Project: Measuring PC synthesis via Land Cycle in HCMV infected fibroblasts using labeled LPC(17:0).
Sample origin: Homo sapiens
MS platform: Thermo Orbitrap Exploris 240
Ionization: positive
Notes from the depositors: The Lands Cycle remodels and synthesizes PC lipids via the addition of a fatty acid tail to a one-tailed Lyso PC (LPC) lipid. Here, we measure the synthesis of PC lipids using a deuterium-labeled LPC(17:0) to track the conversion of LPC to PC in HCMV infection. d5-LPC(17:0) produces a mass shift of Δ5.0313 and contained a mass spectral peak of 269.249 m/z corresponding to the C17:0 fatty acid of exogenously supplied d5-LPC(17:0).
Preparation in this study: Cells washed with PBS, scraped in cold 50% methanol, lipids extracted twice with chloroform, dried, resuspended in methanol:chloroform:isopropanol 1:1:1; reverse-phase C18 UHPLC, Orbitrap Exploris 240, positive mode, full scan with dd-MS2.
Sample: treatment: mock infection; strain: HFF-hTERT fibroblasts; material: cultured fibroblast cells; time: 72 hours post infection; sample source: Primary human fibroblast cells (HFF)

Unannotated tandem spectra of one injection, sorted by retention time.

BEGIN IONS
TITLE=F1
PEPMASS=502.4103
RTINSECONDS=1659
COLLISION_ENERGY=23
136.8273 38
233.0298 39
249.0384 40
281.0516 40
283.0741 36
293.7815 37
299.0611 100
359.7213 32
415.0371 63
432.6902 39
END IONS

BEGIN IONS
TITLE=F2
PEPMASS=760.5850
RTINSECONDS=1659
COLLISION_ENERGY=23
149.0449 13
184.0734 100
202.0888 11
221.0848 8
225.0426 7
239.0953 17
274.0974 7
281.0516 19
282.0514 8
299.0611 61
300.0635 22
301.0605 26
343.0181 7
355.0702 14
356.0714 10
357.0684 18
359.0302 7
361.0266 11
415.0376 10
417.0352 28
429.0897 24
430.0910 14
431.0864 29
504.1084 15
505.1065 30
506.1084 11
575.4985 10
760.5853 23
END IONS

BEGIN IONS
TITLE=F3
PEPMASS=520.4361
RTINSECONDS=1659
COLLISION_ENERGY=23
67.1000 90
84.0922 88
117.8771 86
293.8238 96
341.9823 87
350.7115 84
350.9711 83
364.0282 95
372.4131 98
507.3772 100
END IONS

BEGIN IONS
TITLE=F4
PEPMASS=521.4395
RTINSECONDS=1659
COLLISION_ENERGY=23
89.1271 100
116.0733 87
131.0191 90
157.0869 84
160.1463 83
173.1366 97
END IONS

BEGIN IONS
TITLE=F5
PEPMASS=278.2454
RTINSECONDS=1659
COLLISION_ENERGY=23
73.9531 20
79.9448 22
85.1086 25
149.0234 34
167.0334 24
173.9639 21
202.0656 37
219.7714 21
278.2456 100
END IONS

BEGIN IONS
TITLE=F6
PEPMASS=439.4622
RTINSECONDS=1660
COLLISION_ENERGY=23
85.0567 89
129.8514 100
225.7390 81
229.0018 85
316.7993 77
END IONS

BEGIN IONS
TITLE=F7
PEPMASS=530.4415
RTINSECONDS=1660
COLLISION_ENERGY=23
61.0267 87
83.1117 69
95.0729 100
197.1739 97
211.2421 75
214.9419 85
342.8116 79
352.1665 93
358.2846 91
400.8915 100
483.5740 76
494.9619 73
496.1897 91
END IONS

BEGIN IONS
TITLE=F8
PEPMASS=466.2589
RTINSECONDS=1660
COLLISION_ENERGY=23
56.1880 82
74.6243 84
81.1185 88
122.0295 81
126.5133 87
141.3298 87
158.1000 89
166.4741 100
412.8656 86
434.5621 83
END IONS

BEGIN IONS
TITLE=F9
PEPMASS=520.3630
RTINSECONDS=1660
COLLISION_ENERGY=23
70.0833 72
126.1090 55
199.2562 54
201.0596 61
202.0657 100
END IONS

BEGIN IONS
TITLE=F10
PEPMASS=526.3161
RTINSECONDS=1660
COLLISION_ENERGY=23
59.9017 32
83.1035 36
155.0072 35
218.1166 33
226.0483 37
327.2013 100
END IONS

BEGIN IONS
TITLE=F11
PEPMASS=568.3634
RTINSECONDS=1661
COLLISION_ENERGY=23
107.9559 95
111.9640 90
211.0561 98
243.7671 100
256.1060 99
276.9507 95
314.1313 91
END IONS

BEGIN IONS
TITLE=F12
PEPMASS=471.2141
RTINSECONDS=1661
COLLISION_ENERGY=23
79.9510 6
100.1343 7
101.1202 6
235.0934 6
237.1335 12
348.7408 6
352.3259 6
436.4477 7
471.2132 100
END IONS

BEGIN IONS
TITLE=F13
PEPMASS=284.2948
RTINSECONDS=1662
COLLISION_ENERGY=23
284.2948 100
END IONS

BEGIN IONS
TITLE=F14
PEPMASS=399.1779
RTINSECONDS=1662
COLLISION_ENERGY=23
116.1070 1
134.1176 2
143.9467 1
163.0126 1
202.0656 1
380.3528 1
381.3551 1
399.1778 100
END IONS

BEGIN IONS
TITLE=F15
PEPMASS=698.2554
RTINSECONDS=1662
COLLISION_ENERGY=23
80.9477 36
114.9077 42
143.0809 44
170.8323 43
173.8860 38
190.8840 41
202.0890 61
221.0847 68
225.0434 44
239.0948 59
295.1016 89
322.1921 36
369.1216 100
509.3162 37
END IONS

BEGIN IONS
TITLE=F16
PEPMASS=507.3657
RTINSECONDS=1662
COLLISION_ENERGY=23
102.9047 3
105.9238 3
207.9144 3
322.7318 3
433.0797 3
436.9845 4
507.3653 100
END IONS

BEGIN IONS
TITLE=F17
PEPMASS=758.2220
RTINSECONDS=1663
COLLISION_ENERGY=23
149.0453 9
167.0557 7
184.0736 19
221.0846 11
225.0433 9
239.0949 23
281.0510 23
295.1038 9
299.0618 100
341.0176 8
355.0701 40
359.0285 40
415.0374 33
429.0883 47
475.0032 4
503.1073 52
504.1085 4
END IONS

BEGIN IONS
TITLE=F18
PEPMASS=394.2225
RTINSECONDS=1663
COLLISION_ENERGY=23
75.8935 91
87.9993 80
96.9156 79
114.1198 83
120.9394 100
176.9695 86
181.0321 95
216.7715 88
255.7955 90
349.0664 97
END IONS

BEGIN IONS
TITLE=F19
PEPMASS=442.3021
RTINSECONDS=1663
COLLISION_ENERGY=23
54.9122 4
148.0459 3
338.1305 4
424.1758 5
442.3009 100
END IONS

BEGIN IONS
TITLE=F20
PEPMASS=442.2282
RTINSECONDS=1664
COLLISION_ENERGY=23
58.9415 5
196.0810 5
267.0994 4
324.7800 4
442.2276 100
END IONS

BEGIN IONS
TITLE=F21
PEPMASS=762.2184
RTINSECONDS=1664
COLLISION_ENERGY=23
89.0598 16
101.9748 14
130.0462 16
150.0997 14
184.0734 100
185.0767 23
298.2701 17
301.0587 27
467.1290 16
480.9324 18
507.1098 17
568.3250 17
577.5198 81
END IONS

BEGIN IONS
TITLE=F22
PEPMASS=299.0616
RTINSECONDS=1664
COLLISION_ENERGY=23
121.8638 36
182.0757 38
225.1277 100
299.0620 83
END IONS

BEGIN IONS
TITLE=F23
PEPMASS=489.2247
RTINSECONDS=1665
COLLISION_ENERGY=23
77.9572 3
129.9227 2
312.0074 2
340.9508 2
377.1883 8
423.5196 2
433.2502 8
433.3065 3
489.2250 100
END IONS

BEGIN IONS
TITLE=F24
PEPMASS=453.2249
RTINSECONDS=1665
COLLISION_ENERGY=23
72.1055 9
133.0503 9
147.1632 10
248.2002 8
413.4462 9
417.0527 9
453.2250 100
END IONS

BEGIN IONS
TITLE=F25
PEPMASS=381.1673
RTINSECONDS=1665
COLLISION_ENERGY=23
61.0881 2
112.1153 2
114.9736 2
356.1548 2
359.2456 2
381.1671 100
END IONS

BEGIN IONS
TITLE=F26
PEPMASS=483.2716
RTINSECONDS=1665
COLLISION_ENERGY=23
123.8313 46
217.2231 52
356.0346 47
398.9895 48
467.3575 100
471.1896 51
END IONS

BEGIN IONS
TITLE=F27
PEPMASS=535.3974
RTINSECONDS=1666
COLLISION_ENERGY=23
140.9749 5
182.1430 5
202.9962 7
299.0619 13
354.6873 5
415.0413 9
535.3970 100
END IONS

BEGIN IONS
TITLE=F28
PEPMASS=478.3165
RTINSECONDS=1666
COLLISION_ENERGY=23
53.9354 84
131.0570 97
171.0224 84
202.7806 90
245.0724 100
299.6914 93
END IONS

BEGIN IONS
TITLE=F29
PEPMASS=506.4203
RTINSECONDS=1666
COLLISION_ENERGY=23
149.8224 92
180.9569 100
246.2701 100
391.9720 90
397.0393 88
END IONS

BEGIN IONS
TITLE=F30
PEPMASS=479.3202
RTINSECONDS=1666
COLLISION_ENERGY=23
56.1428 88
60.7738 93
76.4173 98
82.1444 87
85.1696 83
97.3157 95
103.5913 93
108.6714 93
112.4436 100
125.1558 92
130.0116 97
173.7713 80
186.6341 78
END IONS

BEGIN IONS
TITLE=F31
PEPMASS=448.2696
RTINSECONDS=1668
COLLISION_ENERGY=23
66.0940 94
116.0978 77
119.1125 89
123.1123 81
308.7561 98
330.7752 100
379.7698 94
END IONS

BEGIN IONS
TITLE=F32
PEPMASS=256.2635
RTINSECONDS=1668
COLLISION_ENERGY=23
256.2632 100
END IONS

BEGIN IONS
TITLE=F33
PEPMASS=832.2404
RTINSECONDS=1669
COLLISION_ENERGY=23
107.9668 7
115.9450 7
145.0738 7
202.0889 12
221.0842 10
239.0953 22
281.0512 11
299.0626 28
355.0699 100
371.2617 7
374.9814 7
415.0362 15
429.0896 12
503.1083 12
589.4310 7
745.4836 9
END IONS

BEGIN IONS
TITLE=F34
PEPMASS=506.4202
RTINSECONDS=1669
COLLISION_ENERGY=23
209.9630 94
329.0244 91
493.9341 100
501.8309 97
END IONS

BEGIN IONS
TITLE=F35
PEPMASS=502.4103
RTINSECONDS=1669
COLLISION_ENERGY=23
149.0448 29
185.0826 24
218.0100 24
281.0505 34
299.0612 100
359.0296 37
415.0367 45
END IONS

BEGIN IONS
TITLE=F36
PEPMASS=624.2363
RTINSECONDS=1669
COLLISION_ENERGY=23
75.5391 100
79.2161 81
83.3183 84
96.3538 79
100.8416 87
250.8800 88
289.4698 90
302.5740 89
325.8859 90
END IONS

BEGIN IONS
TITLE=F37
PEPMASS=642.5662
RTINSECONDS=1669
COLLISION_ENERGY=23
102.0070 95
113.1011 74
131.0063 78
221.8981 82
226.2381 88
238.8921 89
325.1802 100
366.1266 82
409.7933 98
END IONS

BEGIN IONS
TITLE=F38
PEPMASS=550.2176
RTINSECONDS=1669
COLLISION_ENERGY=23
63.0125 77
94.1096 100
95.1192 81
265.3007 78
END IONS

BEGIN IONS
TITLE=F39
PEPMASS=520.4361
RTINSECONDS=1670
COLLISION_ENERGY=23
93.9710 92
121.1361 100
130.0320 98
172.0324 93
457.3019 87
END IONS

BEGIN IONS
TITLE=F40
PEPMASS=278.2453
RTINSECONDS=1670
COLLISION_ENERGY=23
54.0289 21
70.8873 22
132.1564 22
149.0232 27
235.8548 22
273.8360 23
278.2461 100
END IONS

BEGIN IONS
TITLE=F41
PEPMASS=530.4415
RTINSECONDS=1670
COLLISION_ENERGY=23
59.5352 74
63.4128 100
78.8588 76
86.4519 75
86.6333 77
93.7821 75
117.0887 83
166.8183 73
190.6078 79
227.6116 81
438.9215 83
END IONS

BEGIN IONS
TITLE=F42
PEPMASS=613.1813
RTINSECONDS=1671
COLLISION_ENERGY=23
71.0889 26
144.1550 28
192.8769 28
343.6649 32
355.0695 44
356.0708 74
357.0683 100
358.0695 56
418.0378 34
END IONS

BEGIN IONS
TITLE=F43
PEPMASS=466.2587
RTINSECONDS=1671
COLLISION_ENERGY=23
85.9858 97
153.8750 93
304.8728 100
384.9626 87
END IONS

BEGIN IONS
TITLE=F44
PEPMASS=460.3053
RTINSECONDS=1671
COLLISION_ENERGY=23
70.1939 90
103.8270 100
123.1829 81
177.6339 87
341.5956 75
393.4863 70
424.9092 74
446.5383 88
END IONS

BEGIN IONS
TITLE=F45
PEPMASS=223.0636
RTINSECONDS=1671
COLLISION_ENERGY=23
75.1005 17
83.0218 16
182.0779 16
223.0631 100
END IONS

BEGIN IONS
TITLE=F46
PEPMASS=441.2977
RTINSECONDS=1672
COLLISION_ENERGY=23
138.0159 2
246.2868 2
357.6713 2
441.2970 100
END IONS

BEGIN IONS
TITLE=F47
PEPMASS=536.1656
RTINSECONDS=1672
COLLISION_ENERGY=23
59.8950 17
68.0649 17
275.2554 19
281.0524 31
289.3398 17
299.0613 100
336.8869 17
391.0337 17
415.0357 40
439.3873 16
452.4565 17
503.1057 24
527.3447 18
END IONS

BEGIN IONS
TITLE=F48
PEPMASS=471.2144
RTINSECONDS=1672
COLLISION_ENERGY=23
53.8985 12
150.9838 11
171.0531 11
202.0657 18
250.7506 12
398.6622 11
471.2147 100
END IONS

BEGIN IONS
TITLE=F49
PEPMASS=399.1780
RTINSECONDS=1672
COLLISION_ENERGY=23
57.9102 1
59.9884 1
91.9755 1
107.9300 1
153.0805 1
358.4034 1
381.3535 1
399.1779 100
END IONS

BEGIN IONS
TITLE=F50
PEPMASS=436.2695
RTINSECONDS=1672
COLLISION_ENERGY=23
68.0723 97
95.0858 100
140.8868 88
304.9982 97
END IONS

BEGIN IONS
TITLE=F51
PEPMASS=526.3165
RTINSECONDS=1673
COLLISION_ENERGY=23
58.0379 51
89.0398 54
102.0670 49
109.8917 70
193.0092 52
202.0657 100
327.2004 73
332.1938 55
482.9296 54
482.9747 53
END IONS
